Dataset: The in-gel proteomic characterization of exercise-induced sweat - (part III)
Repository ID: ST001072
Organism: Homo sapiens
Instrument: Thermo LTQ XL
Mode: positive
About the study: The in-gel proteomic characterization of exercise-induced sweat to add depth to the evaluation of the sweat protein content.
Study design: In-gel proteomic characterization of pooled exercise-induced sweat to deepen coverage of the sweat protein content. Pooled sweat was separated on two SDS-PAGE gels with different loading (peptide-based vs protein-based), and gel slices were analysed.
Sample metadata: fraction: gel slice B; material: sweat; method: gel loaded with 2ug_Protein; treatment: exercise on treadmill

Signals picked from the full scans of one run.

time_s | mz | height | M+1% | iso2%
2736 | 724.704 | 3.8e4 | - | -
2736 | 926.317 | 3.8e4 | - | -
2736 | 795.845 | 3.6e4 | - | -
2736 | 1036.807 | 3.4e4 | - | -
2736 | 1067.953 | 2.8e4 | - | -
2736 | 589.295 | 2.6e4 | - | -
2736 | 961.698 | 2.0e4 | - | -
2753 | 1344.071 | 2.0e5 | 30 | -
2753 | 1343.870 | 1.5e5 | 42 | -
2753 | 830.765 | 1.0e5 | 129 | -
2753 | 1344.669 | 8.1e4 | - | -
2753 | 1025.741 | 7.4e4 | - | -
2753 | 894.977 | 6.5e4 | - | -
2753 | 1025.540 | 6.2e4 | - | -
2753 | 1025.339 | 3.9e4 | - | -
2753 | 1347.470 | 3.5e4 | - | -
2753 | 929.153 | 3.2e4 | - | -
2753 | 1347.267 | 3.1e4 | - | -
2753 | 1017.042 | 2.1e4 | - | -
2753 | 1063.814 | 1.9e4 | - | -
2762 | 925.984 | 1.1e5 | 46 | -
2762 | 1122.178 | 5.1e4 | - | -
2762 | 1122.574 | 3.4e4 | - | -
2762 | 1136.589 | 2.9e4 | - | -
2762 | 1140.092 | 2.5e4 | - | -
2770 | 1050.150 | 9.9e4 | - | -
2770 | 1044.346 | 6.2e4 | - | -
2770 | 1044.945 | 5.9e4 | - | -
2770 | 1122.779 | 5.2e4 | - | -
2770 | 1049.750 | 3.4e4 | - | -
2770 | 1135.989 | 2.8e4 | - | -
2778 | 1064.154 | 7.0e5 | - | -
2778 | 1064.354 | 6.4e5 | 10 | -
2778 | 1064.555 | 3.9e5 | - | -
2778 | 1064.755 | 3.7e5 | - | -
2778 | 1063.953 | 3.4e5 | 55 | -
2778 | 1063.752 | 1.5e5 | - | -
2778 | 1050.352 | 1.1e5 | - | -
2778 | 1050.552 | 1.1e5 | - | -
2778 | 1067.752 | 9.0e4 | - | -
2778 | 1044.745 | 8.4e4 | - | -
2778 | 1050.752 | 7.9e4 | - | -
2778 | 1049.951 | 7.4e4 | 83 | -
2778 | 1242.116 | 6.6e4 | - | -
2778 | 946.656 | 6.5e4 | 166 | -
2778 | 1044.544 | 6.1e4 | - | -
2778 | 1201.372 | 5.0e4 | - | -
2778 | 1068.818 | 4.9e4 | - | -
2778 | 1037.742 | 4.6e4 | - | -
2778 | 1070.562 | 4.2e4 | - | -
2778 | 915.281 | 3.8e4 | - | -
2778 | 957.896 | 3.2e4 | - | -
2778 | 871.431 | 2.7e4 | - | -
2778 | 1121.174 | 2.7e4 | - | -
2778 | 934.484 | 2.6e4 | - | -
2778 | 1015.127 | 2.4e4 | - | -
2778 | 1347.666 | 2.3e4 | - | -
2778 | 1010.543 | 2.1e4 | - | -
2785 | 946.824 | 1.0e5 | 101 | -
2785 | 931.814 | 4.8e4 | - | -
2785 | 1136.188 | 4.5e4 | - | -
2785 | 904.467 | 4.4e4 | - | -
2785 | 1136.386 | 4.2e4 | - | -
2785 | 1395.223 | 3.9e4 | - | -
2785 | 916.214 | 2.4e4 | - | -
2785 | 968.721 | 2.2e4 | - | -
2785 | 1167.111 | 2.2e4 | - | -
2785 | 973.478 | 2.1e4 | - | -
2794 | 1124.578 | 3.5e4 | - | -
2794 | 1037.943 | 2.1e4 | - | -
2794 | 839.018 | 2.0e4 | - | -
2802 | 1139.588 | 1.0e5 | 47 | -
2802 | 1118.779 | 7.8e4 | - | -
2802 | 1118.378 | 7.5e4 | 69 | 41
2802 | 1118.579 | 6.1e4 | 77 | -
2802 | 1060.951 | 4.7e4 | - | -
2802 | 1060.552 | 3.3e4 | - | -
2802 | 936.817 | 2.7e4 | - | -
2802 | 1127.823 | 2.0e4 | - | -
2810 | 1139.990 | 7.8e4 | - | -
2810 | 1118.980 | 7.2e4 | 47 | -
2810 | 1119.179 | 6.7e4 | - | -
2810 | 934.647 | 2.5e4 | - | -
2818 | 1047.153 | 2.4e5 | - | -
2818 | 1041.547 | 2.2e5 | - | -
2818 | 1046.952 | 1.9e5 | - | -
2818 | 1047.353 | 1.6e5 | - | -
2818 | 1041.746 | 1.4e5 | - | -
2818 | 1041.145 | 1.4e5 | 54 | -
2818 | 1047.552 | 1.3e5 | - | -
2818 | 1041.345 | 1.3e5 | - | -
2818 | 1046.752 | 1.2e5 | 75 | -
2818 | 1041.946 | 9.4e4 | - | -
2818 | 1040.946 | 6.1e4 | - | -
2818 | 1045.346 | 4.0e4 | - | -
2818 | 1201.120 | 3.3e4 | 76 | -
2818 | 797.702 | 3.3e4 | - | -
2818 | 1243.394 | 2.9e4 | 104 | -
2818 | 1015.327 | 2.4e4 | - | -
2818 | 1115.337 | 2.4e4 | - | -
2818 | 1354.058 | 2.1e4 | - | -
2818 | 1130.584 | 2.1e4 | - | -
2825 | 1065.154 | 8.2e4 | - | -
2825 | 1236.602 | 6.1e4 | - | -
2825 | 1354.857 | 5.3e4 | - | -
2825 | 1121.978 | 4.7e4 | - | -
2825 | 1045.145 | 4.5e4 | - | -
2825 | 937.321 | 4.3e4 | - | -
2825 | 1060.753 | 3.6e4 | - | -
2825 | 1195.561 | 3.6e4 | - | -
2825 | 944.093 | 3.6e4 | - | -
2825 | 1201.870 | 3.5e4 | - | -
2825 | 1354.458 | 3.3e4 | - | -
2825 | 1124.383 | 2.5e4 | - | -
2834 | 1061.152 | 5.5e4 | - | -
2834 | 920.645 | 4.3e4 | - | -
2834 | 1395.971 | 2.6e4 | 92 | -
2834 | 1355.259 | 2.6e4 | - | -
2834 | 943.896 | 2.4e4 | - | -
2834 | 961.496 | 2.2e4 | - | -
2834 | 1003.290 | 2.1e4 | - | -
2842 | 1319.345 | 3.3e5 | 27 | -
2842 | 989.760 | 3.1e5 | - | -
2842 | 1319.680 | 2.8e5 | - | -
2842 | 990.011 | 2.3e5 | - | -
2842 | 1320.013 | 1.4e5 | - | -
2842 | 990.262 | 9.0e4 | - | -
2842 | 932.651 | 6.8e4 | - | -
2842 | 1115.377 | 4.7e4 | - | -
2842 | 1117.775 | 4.4e4 | - | -
2842 | 1047.951 | 4.3e4 | - | -
2842 | 1121.375 | 3.8e4 | - | -
2842 | 1121.566 | 3.7e4 | - | -
2842 | 914.676 | 3.7e4 | - | -
2842 | 1118.177 | 3.5e4 | - | -
2842 | 1139.837 | 3.5e4 | - | -
2842 | 1104.372 | 2.9e4 | - | -
2842 | 798.273 | 2.7e4 | - | -
2842 | 1394.474 | 2.5e4 | - | -
2842 | 1120.175 | 2.3e4 | - | -
2842 | 1390.224 | 2.1e4 | - | -
2842 | 1140.092 | 2.0e4 | - | -
2850 | 1038.142 | 2.6e4 | - | -
2850 | 966.777 | 2.4e4 | - | -
2850 | 551.256 | 2.0e4 | - | -
2858 | 812.397 | 1.7e5 | 105 | -
2858 | 1214.567 | 1.3e5 | - | -
2858 | 1215.069 | 8.4e4 | - | -
2858 | 1112.174 | 5.6e4 | - | -
2858 | 1149.539 | 4.7e4 | - | -
2858 | 809.713 | 2.8e4 | - | -
2858 | 1101.567 | 2.2e4 | - | -
2866 | 1035.306 | 2.8e4 | - | -
2866 | 1147.341 | 2.1e4 | - | -
2866 | 924.149 | 2.0e4 | - | -
2883 | 910.226 | 5.5e4 | 67 | -
2883 | 910.477 | 4.3e4 | - | -
2883 | 1117.978 | 4.1e4 | - | -
2883 | 1097.330 | 2.8e4 | - | -
2883 | 1004.544 | 2.8e4 | - | -
2883 | 937.658 | 2.5e4 | - | -
2891 | 894.725 | 3.1e4 | - | -
2891 | 1122.379 | 3.0e4 | - | -
2891 | 914.478 | 2.1e4 | - | -
2898 | 1107.081 | 3.7e4 | - | -
2898 | 1015.527 | 2.2e4 | - | -
2906 | 1114.370 | 2.9e5 | - | -
2906 | 1392.459 | 2.3e5 | 27 | -
2906 | 1114.172 | 2.2e5 | 21 | -
2906 | 1114.571 | 1.9e5 | - | -
2906 | 1392.960 | 1.9e5 | - | -
2906 | 1114.770 | 1.6e5 | - | -
2906 | 1392.209 | 1.5e5 | 151 | -
2906 | 1114.972 | 9.1e4 | - | -
2906 | 1422.675 | 3.5e4 | - | -
2906 | 1344.669 | 2.6e4 | - | -
2906 | 947.656 | 2.3e4 | - | -
2906 | 1396.219 | 2.2e4 | - | -
2906 | 1103.568 | 2.0e4 | - | -
2915 | 1201.620 | 3.4e4 | - | -
2915 | 1037.742 | 2.0e4 | - | -
2923 | 1196.231 | 4.9e4 | - | -
2923 | 1050.552 | 4.4e4 | - | -
2923 | 1177.585 | 3.4e4 | - | -
2923 | 1196.558 | 2.7e4 | - | -
2931 | 1136.585 | 2.0e4 | - | -
2955 | 1355.057 | 2.1e4 | - | -
2955 | 1117.977 | 2.0e4 | - | -
2972 | 1196.574 | 8.6e4 | - | -
2972 | 1196.907 | 8.5e4 | - | -
2972 | 1197.239 | 5.2e4 | - | -
2972 | 1209.570 | 2.2e4 | - | -
2981 | 1424.881 | 2.4e4 | - | -
2981 | 1038.143 | 2.3e4 | - | -
2981 | 1586.649 | 2.2e4 | - | -
2981 | 1136.385 | 2.1e4 | - | -
2989 | 657.234 | 2.7e4 | - | -
2998 | 1210.285 | 4.6e4 | - | -
2998 | 1210.620 | 3.4e4 | - | -
2998 | 1581.982 | 2.1e4 | - | -
